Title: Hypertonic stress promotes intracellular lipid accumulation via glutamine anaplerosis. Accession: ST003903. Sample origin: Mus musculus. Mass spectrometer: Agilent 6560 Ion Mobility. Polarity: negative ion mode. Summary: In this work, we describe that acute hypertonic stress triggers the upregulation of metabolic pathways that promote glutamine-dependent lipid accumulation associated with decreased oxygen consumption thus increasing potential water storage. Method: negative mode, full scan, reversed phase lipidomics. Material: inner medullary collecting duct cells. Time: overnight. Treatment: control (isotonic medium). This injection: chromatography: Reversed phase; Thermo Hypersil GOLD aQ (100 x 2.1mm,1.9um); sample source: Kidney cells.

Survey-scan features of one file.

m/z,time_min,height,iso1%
681.036,11.61,9.4e3,-
825.049,11.61,9.3e3,-
271.003,11.61,8.7e3,-
815.049,11.61,8.6e3,-
897.056,11.61,8.5e3,-
795.047,11.61,8.5e3,-
433.014,11.63,1.4e4,-
291.005,11.63,1.4e4,-
569.027,11.63,1.1e4,-
431.012,11.63,1.1e4,-
769.045,11.63,1.1e4,-
276.998,11.63,1.0e4,-
689.039,11.63,1.0e4,-
365.011,11.63,1.0e4,-
625.032,11.63,1.0e4,-
773.044,11.63,9.9e3,-
637.033,11.63,9.6e3,-
605.030,11.63,9.5e3,-
797.048,11.63,9.3e3,-
729.041,11.63,9.2e3,-
679.584,11.63,9.2e3,-
785.047,11.63,9.2e3,-
925.059,11.63,8.2e3,-
887.054,11.63,8.0e3,-
401.010,11.64,1.4e4,-
601.030,11.64,1.2e4,-
561.027,11.64,1.1e4,-
463.016,11.64,1.1e4,-
555.024,11.64,1.1e4,-
533.023,11.64,1.0e4,-
535.022,11.64,1.0e4,-
393.009,11.64,1.0e4,-
669.036,11.64,1.0e4,-
721.042,11.64,9.7e3,-
703.040,11.64,9.4e3,-
911.058,11.64,8.4e3,-
915.058,11.64,7.9e3,-
483.018,11.66,1.1e4,-
609.031,11.66,1.1e4,-
705.040,11.66,1.0e4,-
777.045,11.66,1.0e4,-
649.034,11.66,1.0e4,-
757.043,11.66,9.8e3,-
1144.926,11.66,9.0e3,-
881.055,11.66,8.5e3,-
857.052,11.66,8.3e3,-
726.530,11.68,1.6e4,58
621.578,11.68,1.4e4,44
349.006,11.68,1.1e4,-
613.029,11.68,1.1e4,-
425.013,11.68,1.0e4,-
755.044,11.68,1.0e4,-
553.025,11.68,9.6e3,-
714.506,11.69,2.1e4,-
623.562,11.69,1.9e4,-
565.026,11.69,1.1e4,-
629.031,11.69,1.1e4,-
900.575,11.69,1.0e4,-
617.030,11.69,9.8e3,-
841.050,11.69,8.7e3,-
899.057,11.69,8.3e3,-
754.502,11.71,2.4e4,48
619.566,11.71,2.2e4,48
551.530,11.71,1.4e4,-
1449.022,11.71,1.1e4,82
587.028,11.71,1.0e4,-
805.048,11.71,9.8e3,-
801.048,11.71,9.3e3,-
743.043,11.71,8.9e3,-
835.052,11.71,8.9e3,-
865.053,11.71,8.4e3,-
786.517,11.73,1.8e4,57
591.029,11.73,1.1e4,-
571.028,11.73,9.3e3,-
667.037,11.73,8.7e3,-
877.055,11.73,8.3e3,-
399.012,11.74,1.2e4,-
481.016,11.74,1.1e4,-
683.038,11.74,1.1e4,-
595.028,11.74,1.0e4,-
721.546,11.74,1.0e4,-
491.020,11.74,1.0e4,-
781.048,11.74,9.0e3,-
907.056,11.74,7.8e3,-
893.554,11.76,2.0e4,62
1501.050,11.76,1.1e4,92
375.006,11.76,1.1e4,-
647.034,11.76,1.0e4,-
679.037,11.76,1.0e4,-
643.034,11.76,1.0e4,-
741.041,11.76,1.0e4,-
855.052,11.76,8.7e3,-
624.565,11.76,8.3e3,-
780.519,11.78,1.7e4,51
301.004,11.78,1.4e4,-
792.527,11.78,1.3e4,-
563.469,11.78,1.3e4,-
204.990,11.78,1.3e4,-
577.028,11.78,1.1e4,-
429.014,11.78,1.1e4,-
701.039,11.78,1.0e4,-
791.046,11.78,9.6e3,-
327.004,11.78,9.4e3,-
829.051,11.78,9.2e3,-
853.678,11.78,8.8e3,-
895.056,11.78,7.9e3,-
913.058,11.78,7.9e3,-
519.023,11.79,1.3e4,-
465.017,11.79,1.2e4,-
264.991,11.79,1.2e4,-
583.029,11.79,1.2e4,-
367.008,11.79,1.1e4,-
247.000,11.79,1.1e4,-
677.035,11.79,1.1e4,-
675.037,11.79,1.0e4,-
749.044,11.79,1.0e4,-
673.036,11.79,1.0e4,-
657.036,11.79,1.0e4,-
457.017,11.79,9.9e3,-
761.044,11.79,9.7e3,-
691.038,11.79,9.7e3,-
799.049,11.79,9.3e3,-
224.998,11.79,9.2e3,-
811.049,11.79,9.0e3,-
937.059,11.79,8.5e3,-
660.461,11.79,7.9e3,-
905.055,11.79,7.9e3,-
770.511,11.81,1.9e4,-
307.004,11.81,1.4e4,-
487.019,11.81,1.3e4,-
547.024,11.81,1.2e4,-
551.026,11.81,1.2e4,-
325.001,11.81,1.2e4,-
537.022,11.81,1.1e4,-
527.024,11.81,1.1e4,-
371.010,11.81,1.1e4,-
477.020,11.81,1.1e4,-
447.018,11.81,1.1e4,-
435.013,11.81,1.1e4,-
665.036,11.81,1.1e4,-
627.031,11.81,1.1e4,-
545.024,11.81,1.1e4,-
297.001,11.81,1.0e4,-
687.037,11.81,1.0e4,-
443.015,11.81,1.0e4,-
329.004,11.81,9.8e3,-
699.039,11.81,9.6e3,-
503.020,11.81,9.6e3,-
697.039,11.81,9.5e3,-
717.042,11.81,9.0e3,-
875.054,11.81,8.7e3,-
373.010,11.82,1.4e4,-
868.537,11.82,1.4e4,-
817.525,11.82,1.2e4,56
597.029,11.82,1.1e4,-
641.034,11.82,1.1e4,-
541.025,11.82,1.1e4,-
653.035,11.82,1.1e4,-
283.004,11.82,1.1e4,-
471.016,11.82,1.1e4,-
289.008,11.82,1.0e4,-
493.020,11.82,1.0e4,-
655.035,11.82,1.0e4,-
403.012,11.82,1.0e4,-
715.041,11.82,1.0e4,-
407.010,11.82,1.0e4,-
507.021,11.82,9.8e3,-
599.028,11.82,9.8e3,-
585.028,11.82,9.7e3,-
803.048,11.82,9.0e3,-
337.007,11.82,9.0e3,-
827.050,11.82,8.9e3,-
209.004,11.82,8.0e3,-
265.009,11.82,7.9e3,-
313.078,11.84,2.3e4,-
165.040,11.84,2.0e4,-
239.059,11.84,1.9e4,-
391.007,11.84,1.2e4,-
579.028,11.84,1.2e4,-
473.015,11.84,1.2e4,-
359.004,11.84,1.1e4,-
299.001,11.84,1.1e4,-
619.031,11.84,1.1e4,-
377.010,11.84,1.1e4,-
397.012,11.84,1.1e4,-
333.008,11.84,1.1e4,-
231.004,11.84,1.1e4,-
573.028,11.84,1.0e4,-
439.014,11.84,1.0e4,-
274.998,11.84,1.0e4,-
517.020,11.84,1.0e4,-
337.004,11.84,9.9e3,-
347.007,11.84,9.8e3,-
567.025,11.84,9.8e3,-
345.008,11.84,9.6e3,-
707.039,11.84,9.6e3,-
305.006,11.84,9.5e3,-
739.042,11.84,9.4e3,-
821.050,11.84,9.0e3,-
819.050,11.84,8.9e3,-
703.042,11.84,8.7e3,-
220.985,11.84,8.6e3,-
311.169,11.84,8.6e3,-
929.059,11.84,8.1e3,-
292.997,11.84,8.1e3,-
357.004,11.86,1.4e4,-
363.009,11.86,1.2e4,-
809.531,11.86,1.2e4,-
192.991,11.86,1.2e4,-
623.032,11.86,1.1e4,-
501.021,11.86,1.1e4,-
593.030,11.86,1.1e4,-
531.021,11.86,1.1e4,-
387.013,11.86,1.1e4,-
639.035,11.86,1.0e4,-
631.031,11.86,1.0e4,-
385.010,11.86,1.0e4,-
747.042,11.86,1.0e4,-
733.042,11.86,9.7e3,-
767.046,11.86,9.4e3,-
635.034,11.86,9.1e3,-
839.051,11.86,8.6e3,151
180.990,11.86,8.2e3,-
481.426,11.86,8.0e3,-
838.562,11.87,2.3e4,56
309.001,11.87,1.4e4,-
575.029,11.87,1.1e4,-
671.037,11.87,9.9e3,-
409.014,11.87,9.9e3,-
801.047,11.87,9.5e3,-
847.051,11.87,9.2e3,-
724.496,11.87,9.1e3,-
266.987,11.87,8.7e3,-
1194.922,11.87,8.6e3,-
893.056,11.87,8.4e3,-
681.039,11.87,8.4e3,-
267.006,11.87,8.3e3,-
889.055,11.87,8.1e3,-
901.057,11.87,7.8e3,-
839.505,11.89,2.0e4,-
786.540,11.89,1.3e4,-
515.021,11.89,1.1e4,-
453.015,11.89,1.0e4,-
353.007,11.89,1.0e4,-
489.019,11.89,1.0e4,-
833.051,11.89,9.5e3,-
817.049,11.89,9.2e3,-
853.053,11.89,8.8e3,-
793.047,11.89,8.7e3,-
243.160,11.89,8.3e3,-
229.144,11.89,7.8e3,-
959.061,11.89,7.8e3,-
581.025,11.91,1.1e4,-
451.016,11.91,1.1e4,-
651.035,11.91,9.8e3,-
859.052,11.91,8.6e3,-
837.051,11.91,8.4e3,-
521.023,11.92,9.8e3,-
863.054,11.92,9.2e3,-
1601.086,11.92,8.7e3,-
849.052,11.92,8.5e3,-
867.055,11.92,8.4e3,-
1577.080,11.94,1.3e4,91
867.540,11.94,1.2e4,-
644.466,11.94,1.2e4,-
621.034,11.94,9.2e3,-
831.051,11.94,8.7e3,-
1634.119,11.96,2.0e4,95
563.540,11.96,1.9e4,49
1658.126,11.96,1.3e4,81
773.044,11.96,8.8e3,-
845.052,11.96,8.5e3,-
608.569,11.96,8.3e3,-
663.034,11.97,1.0e4,-
1604.100,11.97,9.7e3,-
778.552,11.97,8.3e3,-
263.005,11.97,8.3e3,-
1553.080,11.97,7.6e3,-
713.039,11.99,9.7e3,-
700.493,12.01,2.0e4,47
651.590,12.01,1.1e4,-
473.400,12.01,1.0e4,-
830.501,12.02,1.3e4,-
944.563,12.02,1.2e4,-
727.039,12.02,9.7e3,-
1605.105,12.02,9.4e3,101
861.054,12.02,9.2e3,-
809.048,12.02,8.7e3,-
508.476,12.04,1.6e4,47
315.004,12.04,8.5e3,-
681.033,12.04,8.1e3,-
735.043,12.06,9.8e3,-
849.564,12.06,9.8e3,-
646.480,12.06,9.5e3,-
843.052,12.06,8.0e3,-
937.543,12.07,1.0e4,-
768.538,12.07,9.2e3,-
873.054,12.07,8.1e3,-
1546.099,12.09,9.5e3,89
871.053,12.09,8.7e3,-
1529.080,12.09,8.5e3,-
633.581,12.09,8.0e3,-
534.489,12.11,2.1e4,44
1572.117,12.11,1.4e4,90
1570.109,12.11,9.0e3,85
1601.085,12.12,2.4e4,88
1496.086,12.12,2.2e4,85
1530.078,12.12,2.2e4,85
1611.105,12.12,1.6e4,96
1504.072,12.12,1.5e4,88
1276.044,12.12,1.1e4,94
745.041,12.12,9.2e3,-
1481.089,12.14,2.2e4,-
1489.070,12.14,1.9e4,76
1541.097,12.14,1.1e4,-
1627.099,12.14,8.6e3,89
1488.065,12.16,1.3e4,-
848.575,12.16,9.3e3,-
1495.062,12.16,8.6e3,-
1549.085,12.16,8.2e3,-
701.498,12.16,7.7e3,-
807.526,12.16,7.7e3,-
254.988,12.16,7.6e3,-
841.522,12.17,2.0e4,-
637.575,12.17,1.6e4,51
670.482,12.17,1.2e4,-
1503.070,12.17,8.6e3,-
789.046,12.19,9.0e3,-
230.988,12.19,8.6e3,-
317.002,12.19,8.1e3,-
467.445,12.19,7.7e3,-
685.481,12.19,7.6e3,-
822.563,12.21,2.2e4,-
902.590,12.21,1.4e4,62
593.409,12.21,1.4e4,-
721.042,12.21,9.9e3,-
247.000,12.21,8.0e3,-
564.543,12.21,8.0e3,-
784.529,12.22,1.8e4,-
677.608,12.22,1.6e4,50
1634.081,12.22,1.0e4,90
369.003,12.22,9.8e3,-
639.033,12.22,8.8e3,-
565.552,12.22,8.7e3,-
903.056,12.22,8.7e3,-
879.054,12.22,8.3e3,-
703.037,12.22,8.2e3,-
192.991,12.22,7.9e3,-
763.044,12.22,7.7e3,-
347.003,12.22,7.6e3,-
906.614,12.24,1.9e4,54
663.593,12.24,9.5e3,-
487.020,12.24,8.9e3,-
337.006,12.24,7.8e3,-
387.012,12.24,7.8e3,-
593.550,12.26,2.0e4,-
1555.096,12.26,9.3e3,103
672.496,12.26,9.0e3,-
1446.072,12.26,8.7e3,95
423.013,12.26,8.6e3,-
345.009,12.26,7.7e3,-
1641.093,12.27,1.9e4,98
1565.064,12.27,1.8e4,107
1667.108,12.27,1.6e4,101
1582.108,12.27,7.9e3,-
1608.118,12.29,2.4e4,93
1634.131,12.29,1.8e4,108
635.548,12.29,1.4e4,-
673.485,12.29,1.1e4,-
1542.103,12.29,1.0e4,98
705.516,12.31,2.1e4,-
920.563,12.31,1.6e4,60
691.508,12.31,1.5e4,-
1506.086,12.31,1.2e4,-
1382.813,12.31,1.0e4,72
1520.079,12.32,9.5e3,104
662.476,12.34,1.7e4,40
1445.048,12.34,1.0e4,-
1546.090,12.34,7.9e3,-
1547.093,12.36,1.6e4,78
732.484,12.36,1.4e4,-
768.527,12.36,1.1e4,-
806.497,12.36,8.8e3,60
1611.133,12.37,1.6e4,-
731.531,12.37,1.2e4,-
700.512,12.37,8.9e3,-
737.537,12.39,1.2e4,-
849.564,12.41,1.3e4,-
1573.117,12.41,8.1e3,83
1538.109,12.44,2.3e4,78
1651.080,12.44,1.2e4,89
1575.061,12.44,9.7e3,92
832.513,12.44,9.1e3,-
1522.079,12.45,2.4e4,102
953.536,12.45,2.4e4,51
722.617,12.45,2.3e4,52
850.622,12.45,1.8e4,-
1502.145,12.45,1.3e4,101
1520.274,12.45,1.1e4,95
1426.127,12.45,8.3e3,92
